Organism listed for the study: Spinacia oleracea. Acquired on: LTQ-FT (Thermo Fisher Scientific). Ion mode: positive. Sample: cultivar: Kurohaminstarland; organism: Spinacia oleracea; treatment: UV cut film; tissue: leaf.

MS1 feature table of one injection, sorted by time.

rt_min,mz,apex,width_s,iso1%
19.66,552.823,1.8e4,29,-
19.66,791.400,1.5e4,9,-
19.66,792.203,1.5e4,9,-
19.66,732.772,1.2e4,20,-
19.69,536.199,1.9e4,7,-
19.69,1020.003,1.4e4,6,-
19.69,612.210,1.0e4,15,-
19.73,965.027,3.0e4,7,-
19.76,707.070,2.9e4,15,-
19.76,1155.753,2.1e4,11,-
19.79,988.042,2.8e4,7,121
19.79,989.047,2.8e4,7,-
19.79,982.618,2.2e4,9,-
19.79,785.633,2.0e4,13,-
19.79,1059.420,1.7e4,13,-
19.79,691.081,1.1e4,15,-
19.79,327.724,1.1e4,9,-
19.82,394.893,2.9e4,20,-
19.82,780.048,2.8e4,9,-
19.82,614.290,2.7e4,15,-
19.82,552.860,2.7e4,7,-
19.82,394.900,2.4e4,22,-
19.82,642.882,2.4e4,13,-
19.82,460.716,2.4e4,20,-
19.82,608.859,2.1e4,13,-
19.82,502.602,1.9e4,9,-
19.82,345.533,1.6e4,15,-
19.82,179.869,1.5e4,18,-
19.82,236.183,1.2e4,13,-
19.82,785.520,1.1e4,9,-
19.82,691.096,8.6e3,16,-
19.82,614.305,8.5e3,13,-
19.85,269.803,3.1e4,11,-
19.85,613.271,2.7e4,9,-
19.85,368.573,2.6e4,15,-
19.85,359.729,2.4e4,16,-
19.85,425.277,2.2e4,20,-
19.85,1000.622,2.1e4,9,122
19.85,368.568,2.1e4,16,-
19.85,215.842,2.1e4,18,-
